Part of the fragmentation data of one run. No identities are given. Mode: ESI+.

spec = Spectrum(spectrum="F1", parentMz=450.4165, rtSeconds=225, data=[
    (59.0634, 100),
    (60.0661, 15),
    (60.0831, 13),
    (88.1150, 5),
    (89.0622, 6),
    (133.0857, 6),
    (149.0225, 12),
    (151.0969, 17),
    (281.0483, 7),
    (341.0504, 4),
    (347.3147, 77),
    (391.2838, 11),
    (433.3918, 32),
    (450.4187, 34)
])

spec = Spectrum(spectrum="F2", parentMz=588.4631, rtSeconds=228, data=[
    (88.1140, 23),
    (184.0724, 1),
    (198.1304, 2),
    (198.1657, 3),
    (227.1265, 1),
    (313.2370, 5),
    (391.2979, 2),
    (526.7313, 1),
    (529.3235, 8),
    (529.3433, 5),
    (553.3311, 2),
    (553.4025, 1),
    (571.4299, 6),
    (588.4623, 100)
])

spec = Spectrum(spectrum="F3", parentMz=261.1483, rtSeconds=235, data=[
    (98.9762, 100),
    (99.9794, 13),
    (140.0029, 30),
    (141.0000, 12),
    (141.0059, 11),
    (141.0404, 14),
    (158.9956, 13),
    (159.0321, 15),
    (160.0008, 16),
    (160.0329, 21),
    (200.0264, 9),
    (200.0635, 7),
    (201.0281, 8),
    (201.0597, 17)
])

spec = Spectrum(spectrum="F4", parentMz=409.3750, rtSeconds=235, data=[
    (71.0875, 2),
    (98.0960, 2),
    (113.1331, 3),
    (138.1275, 3),
    (149.0234, 100),
    (150.0260, 43),
    (153.1389, 4),
    (167.0337, 11),
    (168.0374, 5),
    (262.1507, 3),
    (279.1595, 4),
    (280.1610, 9),
    (392.2875, 71),
    (409.3762, 73)
])

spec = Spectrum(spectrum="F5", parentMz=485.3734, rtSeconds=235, data=[
    (59.0619, 15),
    (88.1150, 4),
    (225.1084, 3),
    (351.2642, 8),
    (365.2740, 100),
    (412.2589, 3),
    (425.0797, 5),
    (425.2827, 13),
    (425.3010, 11),
    (425.3256, 6),
    (425.3629, 9),
    (443.2961, 5),
    (467.3615, 4),
    (485.3698, 62)
])

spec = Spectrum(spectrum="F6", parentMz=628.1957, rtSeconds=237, data=[
    (207.0325, 8),
    (223.0621, 22),
    (266.9978, 26),
    (281.0494, 29),
    (297.0921, 21),
    (341.0097, 13),
    (341.0266, 10),
    (355.0734, 100),
    (371.1018, 98),
    (429.0765, 8),
    (445.1205, 49),
    (446.9734, 7),
    (593.1426, 7),
    (628.1970, 75)
])

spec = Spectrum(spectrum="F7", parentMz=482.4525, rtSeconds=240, data=[
    (83.0843, 3),
    (88.1133, 7),
    (123.1143, 4),
    (133.0954, 6),
    (177.1092, 3),
    (193.2005, 3),
    (283.1689, 4),
    (283.1844, 3),
    (381.2443, 4),
    (429.4033, 15),
    (441.3371, 17),
    (447.4033, 6),
    (447.4207, 48),
    (465.4301, 100)
])

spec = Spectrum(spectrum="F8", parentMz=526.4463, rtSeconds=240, data=[
    (88.1136, 34),
    (100.1118, 7),
    (133.0856, 5),
    (327.2022, 11),
    (365.2680, 31),
    (365.2926, 5),
    (383.2803, 4),
    (425.2986, 11),
    (491.1977, 5),
    (491.4529, 10),
    (508.3525, 15),
    (509.4064, 14),
    (509.4478, 5),
    (526.4499, 100)
])

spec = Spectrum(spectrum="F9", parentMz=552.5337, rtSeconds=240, data=[
    (88.1130, 29),
    (102.1358, 2),
    (104.1089, 2),
    (149.0233, 1),
    (184.0756, 6),
    (317.1059, 10),
    (419.3844, 2),
    (469.2421, 3),
    (499.4465, 7),
    (517.4224, 3),
    (517.4602, 14),
    (552.5343, 100)
])

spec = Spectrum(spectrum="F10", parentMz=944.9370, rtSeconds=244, data=[
    (59.0636, 15),
    (767.2949, 8),
    (807.3194, 6),
    (885.3686, 82),
    (886.3740, 100),
    (887.3826, 23),
    (888.3878, 7),
    (903.4009, 10),
    (904.8426, 17),
    (905.3501, 10),
    (906.3539, 7),
    (907.3572, 23),
    (936.3370, 6),
    (944.9459, 6)
])

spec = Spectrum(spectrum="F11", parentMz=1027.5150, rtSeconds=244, data=[
    (143.1178, 6),
    (143.1546, 100),
    (885.3798, 3),
    (907.3506, 5),
    (907.3790, 1),
    (908.3585, 2),
    (909.3530, 1),
    (967.3645, 37),
    (968.3490, 1),
    (975.3373, 2),
    (983.3812, 4),
    (985.3673, 2),
    (986.3236, 3),
    (1027.5140, 83)
])

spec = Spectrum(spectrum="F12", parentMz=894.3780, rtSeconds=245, data=[
    (184.0702, 2),
    (649.2192, 4),
    (689.2567, 3),
    (690.2371, 3),
    (767.2999, 13),
    (768.3068, 9),
    (807.3448, 7),
    (808.3146, 5),
    (869.3964, 9),
    (870.3700, 11),
    (885.3684, 100),
    (886.3749, 99),
    (887.3262, 2),
    (887.3858, 15)
])

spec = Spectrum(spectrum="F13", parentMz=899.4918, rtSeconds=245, data=[
    (124.9990, 1),
    (184.0750, 8),
    (506.3785, 2),
    (795.4929, 2),
    (812.5557, 2),
    (885.3765, 3),
    (890.3686, 13),
    (891.3816, 100),
    (891.4384, 3),
    (892.3650, 8),
    (892.3875, 10),
    (899.5049, 3)
])

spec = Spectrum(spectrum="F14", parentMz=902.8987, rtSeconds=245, data=[
    (649.2113, 2),
    (650.2161, 2),
    (689.2460, 3),
    (690.2468, 2),
    (767.2900, 7),
    (768.2945, 7),
    (807.3218, 5),
    (808.3255, 6),
    (883.5386, 1),
    (885.3671, 71),
    (886.3697, 100),
    (887.3702, 5),
    (902.8940, 2)
])

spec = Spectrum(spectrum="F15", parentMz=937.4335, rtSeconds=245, data=[
    (88.1123, 1),
    (571.1787, 2),
    (649.2111, 5),
    (767.2898, 8),
    (768.2835, 3),
    (807.3224, 4),
    (808.3275, 2),
    (808.3522, 2),
    (885.3702, 100),
    (886.3676, 27),
    (902.4081, 13),
    (903.4022, 3),
    (908.3652, 1),
    (937.4324, 2)
])

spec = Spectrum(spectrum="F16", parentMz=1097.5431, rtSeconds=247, data=[
    (391.2885, 4),
    (767.2864, 4),
    (807.3021, 1),
    (885.3671, 100),
    (886.3724, 17),
    (902.3978, 23),
    (902.8942, 4),
    (903.3892, 4),
    (907.3178, 1),
    (908.3334, 1),
    (910.3303, 1),
    (1097.5359, 1)
])

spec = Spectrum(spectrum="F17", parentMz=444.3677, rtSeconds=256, data=[
    (185.0616, 14),
    (203.0706, 100),
    (217.9670, 14),
    (259.1353, 44),
    (279.9666, 18),
    (315.1940, 99),
    (371.2479, 27),
    (371.2625, 26),
    (409.3108, 14),
    (427.2885, 16),
    (427.3111, 42),
    (427.3314, 17),
    (427.3478, 17),
    (444.3611, 94)
])

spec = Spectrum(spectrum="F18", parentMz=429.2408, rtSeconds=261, data=[
    (59.0663, 4),
    (211.1452, 4),
    (300.1522, 8),
    (369.2141, 3),
    (383.3362, 7),
    (429.2428, 100)
])

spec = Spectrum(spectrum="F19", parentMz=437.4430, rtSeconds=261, data=[
    (88.1123, 28),
    (100.1140, 45),
    (149.0235, 78),
    (150.0242, 50),
    (167.0304, 10),
    (168.0456, 9),
    (249.0889, 20),
    (267.0910, 9),
    (280.1654, 8),
    (350.3545, 13),
    (376.2935, 9),
    (377.2789, 10),
    (392.2849, 100),
    (437.4488, 95)
])

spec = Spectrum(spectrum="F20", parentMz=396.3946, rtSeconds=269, data=[
    (59.0630, 100),
    (88.1126, 1),
    (172.0391, 1),
    (295.2163, 1),
    (303.3028, 2),
    (338.3438, 22),
    (340.2196, 1),
    (379.3004, 2),
    (379.3521, 7),
    (396.3970, 97)
])

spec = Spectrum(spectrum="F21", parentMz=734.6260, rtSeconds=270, data=[
    (155.0308, 2),
    (173.0426, 4),
    (285.1687, 10),
    (396.0265, 1),
    (396.2945, 2),
    (397.2917, 100),
    (415.3070, 3),
    (734.6265, 45)
])

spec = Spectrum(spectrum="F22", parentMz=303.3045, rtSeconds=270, data=[
    (89.1188, 6),
    (95.0868, 9),
    (95.1053, 2),
    (135.1202, 5),
    (138.9637, 8),
    (138.9758, 3),
    (163.1509, 3),
    (303.3009, 100)
])

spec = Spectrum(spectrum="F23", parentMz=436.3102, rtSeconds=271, data=[
    (98.9797, 3),
    (149.0237, 27),
    (167.0334, 4),
    (184.0777, 2),
    (275.1682, 2),
    (279.1605, 4),
    (293.2021, 3),
    (312.9563, 4),
    (372.9897, 2),
    (374.2801, 6),
    (376.2879, 42),
    (391.2837, 25),
    (419.3180, 6),
    (436.3165, 100)
])

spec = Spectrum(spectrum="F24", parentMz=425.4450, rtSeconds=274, data=[
    (88.0785, 7),
    (88.1129, 100),
    (169.1259, 3),
    (239.1486, 7),
    (240.1541, 4),
    (285.1885, 3),
    (313.1846, 6),
    (365.2692, 4),
    (365.3414, 13),
    (369.2419, 15),
    (407.3872, 6),
    (408.3314, 3),
    (408.3638, 3),
    (425.4455, 28)
])

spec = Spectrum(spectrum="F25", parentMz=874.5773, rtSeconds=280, data=[
    (184.0735, 9),
    (313.2740, 5),
    (597.4876, 100),
    (674.4388, 2),
    (688.4469, 1),
    (714.4716, 9),
    (728.4816, 4),
    (816.5689, 2),
    (856.5731, 1),
    (857.5222, 15),
    (874.5725, 87)
])

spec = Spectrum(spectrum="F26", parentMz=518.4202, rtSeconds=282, data=[
    (83.0874, 3),
    (88.1187, 1),
    (100.1134, 35),
    (149.0350, 2),
    (352.2410, 1),
    (369.3503, 11),
    (370.2546, 3),
    (414.2777, 1),
    (419.3114, 4),
    (435.2791, 2),
    (445.3795, 2),
    (459.2533, 3),
    (501.4146, 1),
    (518.4186, 100)
])

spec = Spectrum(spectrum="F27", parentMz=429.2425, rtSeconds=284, data=[
    (102.1269, 5),
    (165.0909, 2),
    (429.2366, 100)
])

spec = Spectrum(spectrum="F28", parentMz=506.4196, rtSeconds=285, data=[
    (88.0771, 1),
    (88.1127, 78),
    (116.1409, 2),
    (123.1187, 4),
    (124.1218, 2),
    (367.3429, 6),
    (405.3133, 2),
    (428.3594, 3),
    (433.3915, 14),
    (465.3347, 2),
    (488.4077, 2),
    (504.8796, 3),
    (506.4231, 100)
])

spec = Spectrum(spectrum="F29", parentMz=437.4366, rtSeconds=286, data=[
    (88.1134, 29),
    (125.1302, 5),
    (137.1334, 6),
    (149.0239, 29),
    (150.0273, 17),
    (168.0356, 4),
    (256.9627, 4),
    (275.1645, 4),
    (280.1568, 9),
    (350.3508, 7),
    (377.3932, 24),
    (392.2905, 48),
    (420.3194, 34),
    (437.4416, 100)
])

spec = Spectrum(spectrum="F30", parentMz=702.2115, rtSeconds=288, data=[
    (184.0744, 4),
    (223.0678, 14),
    (266.9972, 17),
    (281.0488, 15),
    (341.0157, 46),
    (355.0689, 72),
    (371.1026, 63),
    (429.0872, 58),
    (445.1158, 41),
    (463.1393, 12),
    (503.1198, 6),
    (667.1605, 7),
    (667.1926, 4),
    (702.2159, 100)
])

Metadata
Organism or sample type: Mus musculus
Enos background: +/+
Material: plasma
Genotype: db/db
Health: diabetic
Data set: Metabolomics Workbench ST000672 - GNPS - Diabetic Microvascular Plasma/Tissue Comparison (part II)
